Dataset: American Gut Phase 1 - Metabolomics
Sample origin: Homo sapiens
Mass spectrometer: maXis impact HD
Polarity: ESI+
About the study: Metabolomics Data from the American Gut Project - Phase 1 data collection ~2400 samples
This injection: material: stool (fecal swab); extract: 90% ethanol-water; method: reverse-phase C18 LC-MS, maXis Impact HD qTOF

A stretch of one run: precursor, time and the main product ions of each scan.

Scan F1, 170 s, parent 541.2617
177.1140 / 0.006 | 271.1324 / 0.017 | 277.0988 / 0.006 | 385.2012 / 0.006 | 424.2249 / 0.007 | 481.2628 / 0.039 | 482.2595 / 0.006 | 539.1709 / 0.011 | 539.2668 / 0.446 | 541.2620 / 1.000

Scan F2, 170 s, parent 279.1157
89.0611 / 0.277 | 133.0878 / 0.130 | 147.0383 / 0.354 | 160.0427 / 0.520 | 178.9989 / 0.265 | 182.0586 / 0.389 | 204.0712 / 0.356 | 205.0123 / 0.331 | 249.0408 / 0.213 | 279.1155 / 1.000

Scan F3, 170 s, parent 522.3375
89.0600 / 0.475 | 133.0856 / 0.467 | 177.1120 / 0.224 | 221.1370 / 0.078 | 271.1310 / 0.041 | 503.3063 / 1.000 | 504.3088 / 0.196 | 505.3101 / 0.050 | 520.3325 / 0.870 | 522.3391 / 0.044

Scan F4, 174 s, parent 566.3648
89.0599 / 0.394 | 133.0858 / 0.405 | 177.1115 / 0.157 | 221.1374 / 0.043 | 293.1442 / 0.064 | 547.3323 / 0.677 | 548.3351 / 0.162 | 549.3378 / 0.043 | 564.3588 / 1.000 | 566.3653 / 0.056

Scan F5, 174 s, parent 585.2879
207.0535 / 0.006 | 271.1271 / 0.006 | 293.1382 / 0.009 | 310.1186 / 0.006 | 324.1616 / 0.006 | 344.9118 / 0.008 | 507.1674 / 0.005 | 558.0186 / 0.006 | 583.2939 / 0.128 | 585.2886 / 1.000

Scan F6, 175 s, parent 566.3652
87.0444 / 0.035 | 89.0598 / 0.422 | 133.0855 / 0.400 | 177.1119 / 0.159 | 221.1377 / 0.047 | 293.1429 / 0.096 | 547.3326 / 0.662 | 548.3359 / 0.166 | 564.3593 / 1.000 | 566.3666 / 0.057

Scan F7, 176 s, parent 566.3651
89.0601 / 0.397 | 133.0856 / 0.404 | 134.0895 / 0.035 | 177.1110 / 0.145 | 221.1369 / 0.044 | 547.3330 / 0.681 | 548.3355 / 0.173 | 549.3372 / 0.047 | 564.3588 / 1.000 | 566.3661 / 0.067

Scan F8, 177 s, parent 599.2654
233.0702 / 0.030 | 251.0802 / 0.059 | 481.2595 / 0.028 | 539.2666 / 0.177 | 540.2844 / 0.020 | 541.2704 / 0.041 | 597.1234 / 0.020 | 597.1592 / 0.034 | 597.2709 / 1.000 | 599.2672 / 0.975

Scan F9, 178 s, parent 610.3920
87.0447 / 0.034 | 89.0599 / 0.300 | 133.0856 / 0.278 | 177.1116 / 0.116 | 221.1371 / 0.038 | 591.3593 / 0.453 | 592.3620 / 0.131 | 593.3653 / 0.034 | 608.3862 / 1.000 | 610.3903 / 0.063

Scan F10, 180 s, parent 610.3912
89.0600 / 0.298 | 133.0856 / 0.316 | 134.0891 / 0.032 | 177.1116 / 0.127 | 221.1378 / 0.030 | 591.3578 / 0.463 | 592.3612 / 0.126 | 593.3659 / 0.030 | 608.3853 / 1.000 | 610.3911 / 0.057

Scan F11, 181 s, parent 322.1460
136.0764 / 0.093 | 146.0406 / 0.093 | 159.0492 / 0.069 | 164.0700 / 0.157 | 182.0801 / 0.069 | 205.0902 / 0.138 | 247.1052 / 0.071 | 251.0797 / 0.125 | 271.1249 / 0.068 | 322.1465 / 1.000

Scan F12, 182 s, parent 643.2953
525.2889 / 0.037 | 526.3024 / 0.015 | 583.2255 / 0.012 | 583.2947 / 0.155 | 584.2984 / 0.083 | 585.3079 / 0.023 | 639.4146 / 0.020 | 641.2032 / 0.017 | 641.2979 / 1.000 | 643.2967 / 0.336

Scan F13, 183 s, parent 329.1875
89.0601 / 1.000 | 133.0853 / 0.651 | 134.0883 / 0.055 | 144.0768 / 0.585 | 166.0903 / 0.525 | 177.1109 / 0.280 | 188.1023 / 0.253 | 210.1153 / 0.057 | 221.1396 / 0.078 | 283.1688 / 0.065

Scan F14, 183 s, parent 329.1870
89.0600 / 1.000 | 133.0852 / 0.640 | 144.0766 / 0.636 | 147.0417 / 0.083 | 166.0899 / 0.627 | 177.1122 / 0.287 | 188.1037 / 0.302 | 210.1137 / 0.082 | 283.1721 / 0.071 | 295.0964 / 0.093

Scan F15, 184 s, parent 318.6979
80.0551 / 0.191 | 89.0600 / 1.000 | 102.0681 / 0.217 | 124.0807 / 0.241 | 133.0856 / 0.920 | 146.0933 / 0.115 | 155.0988 / 0.291 | 177.1118 / 0.415 | 199.1252 / 0.070 | 221.1382 / 0.082

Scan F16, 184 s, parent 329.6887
89.0594 / 1.000 | 133.0853 / 0.724 | 144.0766 / 0.683 | 147.0439 / 0.162 | 166.0904 / 0.520 | 177.1121 / 0.289 | 188.1039 / 0.390 | 253.0829 / 0.190 | 277.0853 / 0.170 | 295.0957 / 0.299

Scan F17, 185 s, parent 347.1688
133.0806 / 0.018 | 147.0366 / 0.046 | 160.0477 / 0.021 | 182.0598 / 0.022 | 192.0647 / 0.020 | 253.0859 / 0.022 | 295.0987 / 0.074 | 313.1058 / 0.044 | 345.1524 / 0.027 | 347.1677 / 1.000

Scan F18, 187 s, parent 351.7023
89.0600 / 1.000 | 90.0634 / 0.062 | 133.0855 / 0.607 | 144.0771 / 0.451 | 166.0899 / 0.503 | 177.1116 / 0.260 | 188.1034 / 0.245 | 210.1175 / 0.121 | 221.1377 / 0.098 | 283.1740 / 0.066

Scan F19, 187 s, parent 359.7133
89.0598 / 1.000 | 133.0849 / 0.594 | 144.0765 / 0.432 | 166.0896 / 0.646 | 177.1118 / 0.309 | 188.1025 / 0.339 | 210.1168 / 0.270 | 251.0795 / 0.274 | 337.1690 / 0.431 | 351.2007 / 0.379

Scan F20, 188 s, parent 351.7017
89.0600 / 1.000 | 133.0854 / 0.572 | 144.0769 / 0.400 | 166.0899 / 0.587 | 175.0952 / 0.073 | 177.1108 / 0.269 | 188.1040 / 0.278 | 210.1160 / 0.176 | 221.1371 / 0.132 | 283.1733 / 0.080

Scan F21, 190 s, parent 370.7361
89.0597 / 1.000 | 133.0854 / 0.695 | 144.0766 / 0.145 | 155.0991 / 0.187 | 166.0905 / 0.179 | 177.1115 / 0.432 | 188.1038 / 0.102 | 199.1239 / 0.160 | 221.1376 / 0.171 | 362.2235 / 0.101

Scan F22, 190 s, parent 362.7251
80.0550 / 0.116 | 87.0451 / 0.076 | 89.0598 / 1.000 | 102.0676 / 0.207 | 124.0810 / 0.166 | 133.0858 / 0.854 | 146.0944 / 0.103 | 155.0988 / 0.214 | 177.1120 / 0.365 | 221.1378 / 0.105

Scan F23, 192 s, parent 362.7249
80.0555 / 0.151 | 87.0452 / 0.132 | 89.0600 / 1.000 | 102.0673 / 0.142 | 124.0807 / 0.248 | 133.0857 / 0.801 | 146.0942 / 0.065 | 155.0995 / 0.218 | 164.1036 / 0.081 | 177.1116 / 0.281

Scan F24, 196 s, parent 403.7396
87.0454 / 0.137 | 89.0604 / 1.000 | 102.0679 / 0.220 | 124.0794 / 0.258 | 133.0848 / 0.742 | 144.0770 / 0.161 | 155.0968 / 0.139 | 166.0906 / 0.161 | 177.1122 / 0.468 | 210.1137 / 0.202

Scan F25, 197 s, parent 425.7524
89.0600 / 0.999 | 133.0856 / 1.000 | 144.0769 / 0.388 | 166.0896 / 0.489 | 177.1113 / 0.442 | 188.1030 / 0.502 | 210.1159 / 0.353 | 232.1279 / 0.184 | 417.2397 / 0.789 | 417.7397 / 0.304

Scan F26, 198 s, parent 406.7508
80.0555 / 0.227 | 87.0452 / 0.150 | 89.0596 / 0.906 | 124.0815 / 0.254 | 133.0856 / 1.000 | 146.0950 / 0.115 | 155.0985 / 0.225 | 177.1115 / 0.382 | 199.1256 / 0.179 | 221.1398 / 0.142

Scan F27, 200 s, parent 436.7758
89.0601 / 1.000 | 133.0853 / 0.890 | 144.0764 / 0.181 | 166.0899 / 0.221 | 177.1114 / 0.512 | 188.1029 / 0.193 | 199.1250 / 0.152 | 221.1387 / 0.230 | 428.2636 / 0.177 | 435.2234 / 0.174

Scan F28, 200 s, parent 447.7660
89.0598 / 1.000 | 133.0843 / 0.530 | 144.0780 / 0.218 | 166.0905 / 0.281 | 177.1120 / 0.353 | 188.1015 / 0.193 | 210.1172 / 0.300 | 232.1303 / 0.278 | 439.2550 / 0.540 | 439.7577 / 0.143

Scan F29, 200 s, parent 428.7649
80.0554 / 0.121 | 87.0450 / 0.108 | 89.0599 / 0.998 | 102.0668 / 0.228 | 124.0801 / 0.181 | 133.0857 / 1.000 | 155.0983 / 0.323 | 177.1122 / 0.547 | 199.1250 / 0.152 | 221.1397 / 0.219

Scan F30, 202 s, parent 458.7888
89.0595 / 1.000 | 133.0857 / 0.709 | 144.0770 / 0.258 | 166.0893 / 0.253 | 177.1124 / 0.469 | 188.1036 / 0.190 | 199.1243 / 0.143 | 221.1380 / 0.161 | 232.1291 / 0.190 | 457.2345 / 0.238

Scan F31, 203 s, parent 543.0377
266.0101 / 0.373 | 268.0089 / 0.110 | 293.9873 / 0.234 | 311.9987 / 0.266 | 313.9947 / 0.106 | 355.9695 / 1.000 | 356.9753 / 0.291 | 357.9673 / 0.384 | 358.9759 / 0.125 | 543.0360 / 0.311

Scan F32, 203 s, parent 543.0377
266.0096 / 0.267 | 268.0100 / 0.113 | 293.9876 / 0.207 | 295.9847 / 0.088 | 311.9980 / 0.210 | 355.9696 / 1.000 | 356.9754 / 0.258 | 357.9691 / 0.464 | 358.9729 / 0.108 | 543.0372 / 0.366

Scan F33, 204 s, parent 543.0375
265.0028 / 0.134 | 266.0105 / 0.238 | 268.0093 / 0.132 | 293.9877 / 0.210 | 295.9868 / 0.125 | 311.9973 / 0.233 | 355.9703 / 1.000 | 356.9764 / 0.244 | 357.9686 / 0.508 | 543.0380 / 0.341

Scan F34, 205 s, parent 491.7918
89.0608 / 0.665 | 133.0858 / 1.000 | 144.0750 / 0.177 | 166.0910 / 0.213 | 177.1138 / 0.520 | 188.1010 / 0.305 | 210.1146 / 0.190 | 480.8050 / 0.179 | 483.2789 / 0.752 | 483.7857 / 0.312

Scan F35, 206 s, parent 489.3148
89.0604 / 0.572 | 103.0401 / 0.300 | 133.0856 / 1.000 | 173.0776 / 0.246 | 177.1121 / 0.716 | 188.1011 / 0.270 | 232.1316 / 0.218 | 483.2798 / 0.236 | 487.2571 / 0.578 | 487.7608 / 0.306

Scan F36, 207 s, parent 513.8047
89.0596 / 0.927 | 133.0856 / 1.000 | 144.0750 / 0.484 | 177.1121 / 0.627 | 232.1270 / 0.589 | 254.1457 / 0.484 | 276.1614 / 0.422 | 505.2959 / 0.968 | 505.7931 / 0.484 | 513.8064 / 0.579

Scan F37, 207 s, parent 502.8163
87.0450 / 0.130 | 89.0597 / 1.000 | 124.0818 / 0.115 | 133.0847 / 0.776 | 144.0780 / 0.182 | 166.0902 / 0.212 | 177.1118 / 0.376 | 188.1014 / 0.320 | 221.1381 / 0.207 | 501.2587 / 0.724

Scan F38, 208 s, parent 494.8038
80.0557 / 0.144 | 89.0599 / 0.709 | 102.0684 / 0.105 | 124.0832 / 0.128 | 133.0854 / 1.000 | 155.0992 / 0.256 | 177.1120 / 0.606 | 199.1241 / 0.142 | 221.1390 / 0.333 | 243.1525 / 0.154

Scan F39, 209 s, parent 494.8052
87.0458 / 0.159 | 89.0596 / 0.965 | 102.0681 / 0.296 | 133.0856 / 1.000 | 155.1000 / 0.471 | 175.0984 / 0.134 | 177.1107 / 0.498 | 199.1248 / 0.123 | 221.1419 / 0.295 | 265.1621 / 0.147

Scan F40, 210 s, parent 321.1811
126.0902 / 0.389 | 136.0746 / 0.578 | 150.0909 / 0.842 | 168.1012 / 1.000 | 178.0852 / 0.735 | 196.0966 / 0.575 | 275.1754 / 0.431 | 293.1839 / 0.458 | 303.1683 / 0.980 | 321.1856 / 0.795

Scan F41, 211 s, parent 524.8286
89.0610 / 0.773 | 133.0849 / 1.000 | 166.0872 / 0.189 | 177.1117 / 0.542 | 188.1023 / 0.235 | 210.1177 / 0.282 | 221.1415 / 0.214 | 232.1249 / 0.222 | 243.1487 / 0.191 | 265.1611 / 0.174

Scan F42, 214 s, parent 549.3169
89.0606 / 1.000 | 133.0853 / 0.759 | 136.0785 / 0.188 | 144.0774 / 0.262 | 146.0898 / 0.170 | 177.1109 / 0.405 | 188.1012 / 0.363 | 232.1261 / 0.536 | 298.1671 / 0.196 | 549.3239 / 0.414

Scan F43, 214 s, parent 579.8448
89.0592 / 0.588 | 133.0853 / 0.530 | 134.0876 / 0.173 | 166.0919 / 0.167 | 177.1108 / 0.344 | 232.1291 / 0.207 | 571.3323 / 0.479 | 571.8340 / 0.219 | 577.3732 / 0.159 | 579.8431 / 1.000

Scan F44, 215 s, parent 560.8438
89.0602 / 0.861 | 102.0689 / 0.103 | 124.0823 / 0.234 | 131.0683 / 0.120 | 133.0856 / 1.000 | 155.0985 / 0.141 | 177.1118 / 0.578 | 199.1259 / 0.298 | 221.1390 / 0.482 | 243.1467 / 0.155

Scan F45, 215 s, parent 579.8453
89.0591 / 0.968 | 124.0816 / 0.179 | 133.0852 / 1.000 | 177.1098 / 0.378 | 199.1286 / 0.265 | 210.1123 / 0.144 | 221.1364 / 0.243 | 243.1522 / 0.133 | 571.3314 / 0.372 | 579.8367 / 0.434

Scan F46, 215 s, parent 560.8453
87.0428 / 0.102 | 89.0585 / 0.751 | 102.0662 / 0.136 | 117.0914 / 0.090 | 131.0686 / 0.169 | 133.0852 / 1.000 | 155.0994 / 0.162 | 177.1127 / 0.510 | 199.1242 / 0.145 | 221.1362 / 0.415

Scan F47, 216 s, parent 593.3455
89.0607 / 0.719 | 133.0852 / 1.000 | 144.0803 / 0.243 | 166.0935 / 0.215 | 177.1116 / 0.417 | 210.1152 / 0.296 | 221.1380 / 0.246 | 232.1240 / 0.285 | 254.1470 / 0.282 | 593.3465 / 0.196

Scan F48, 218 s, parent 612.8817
89.0594 / 0.654 | 102.0679 / 0.211 | 133.0844 / 1.000 | 166.0890 / 0.251 | 177.1108 / 0.697 | 221.1414 / 0.203 | 243.1535 / 0.272 | 344.1700 / 0.286 | 468.2485 / 0.267 | 611.3330 / 0.455

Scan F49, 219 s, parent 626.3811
89.0589 / 0.062 | 133.0857 / 0.131 | 177.1130 / 0.093 | 199.1254 / 0.041 | 221.1420 / 0.045 | 541.0049 / 0.045 | 622.0256 / 0.057 | 623.0326 / 1.000 | 623.8726 / 0.041 | 624.0349 / 0.312

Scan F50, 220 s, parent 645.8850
89.0588 / 0.621 | 133.0858 / 0.579 | 177.1107 / 0.720 | 634.9108 / 0.448 | 637.3699 / 0.513 | 637.8668 / 0.276 | 643.4101 / 0.418 | 643.9209 / 0.326 | 644.0087 / 0.406 | 645.8815 / 1.000

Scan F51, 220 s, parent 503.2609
163.1625 / 0.018 | 232.1282 / 0.019 | 233.1564 / 0.019 | 243.1152 / 0.023 | 247.1799 / 0.018 | 269.1027 / 0.018 | 358.1151 / 0.020 | 475.6800 / 0.021 | 501.2617 / 0.023 | 503.2600 / 1.000

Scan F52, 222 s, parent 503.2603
89.0588 / 0.121 | 145.1017 / 0.053 | 151.1090 / 0.069 | 153.1054 / 0.056 | 301.0777 / 0.057 | 361.1445 / 0.056 | 439.2491 / 0.053 | 461.7552 / 0.076 | 501.2700 / 0.052 | 503.2651 / 1.000

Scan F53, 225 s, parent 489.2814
81.0733 / 0.076 | 133.0850 / 0.099 | 138.0395 / 0.068 | 159.1040 / 0.068 | 168.1029 / 0.101 | 232.1269 / 0.104 | 251.0786 / 0.099 | 270.1166 / 0.081 | 474.3540 / 0.415 | 489.2785 / 1.000

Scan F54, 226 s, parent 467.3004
133.0867 / 0.604 | 188.1028 / 0.263 | 215.1275 / 1.000 | 233.1488 / 0.280 | 361.2762 / 0.662 | 373.2400 / 0.341 | 389.2733 / 0.235 | 431.2825 / 0.587 | 435.2570 / 0.288 | 467.2950 / 0.623

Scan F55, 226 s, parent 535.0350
183.9508 / 0.258 | 188.0750 / 0.316 | 201.9613 / 0.217 | 278.9883 / 0.147 | 301.9793 / 0.131 | 302.9880 / 1.000 | 303.9915 / 0.146 | 348.9771 / 0.443 | 349.9767 / 0.102 | 535.0361 / 0.946

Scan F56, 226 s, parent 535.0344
183.9507 / 0.129 | 188.0732 / 0.173 | 201.9616 / 0.098 | 301.9784 / 0.064 | 302.9881 / 0.550 | 303.9902 / 0.074 | 348.9752 / 0.326 | 349.9763 / 0.067 | 533.0380 / 0.064 | 535.0342 / 1.000

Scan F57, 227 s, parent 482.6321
89.0610 / 0.207 | 111.0791 / 0.207 | 133.0858 / 0.587 | 144.0791 / 0.174 | 155.0982 / 0.338 | 177.1114 / 1.000 | 180.1012 / 0.187 | 188.1038 / 0.239 | 215.1254 / 0.466 | 480.2537 / 0.180

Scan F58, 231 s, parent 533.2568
80.0547 / 0.099 | 89.0582 / 0.112 | 145.0002 / 0.090 | 155.1020 / 0.117 | 177.1153 / 0.129 | 302.9914 / 0.223 | 304.9819 / 0.091 | 348.9718 / 0.163 | 475.2452 / 0.121 | 533.2571 / 1.000

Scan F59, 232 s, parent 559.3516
89.0590 / 0.074 | 215.1277 / 1.000 | 216.1303 / 0.094 | 259.1537 / 0.233 | 303.1777 / 0.183 | 523.3071 / 0.216 | 541.3195 / 0.173 | 542.3242 / 0.088 | 557.3044 / 0.096 | 559.3512 / 0.213

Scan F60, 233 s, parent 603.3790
89.0578 / 0.061 | 133.0840 / 0.118 | 215.1271 / 1.000 | 216.1269 / 0.086 | 259.1553 / 0.155 | 303.1761 / 0.084 | 347.2028 / 0.068 | 567.3396 / 0.144 | 585.3494 / 0.175 | 603.3854 / 0.166
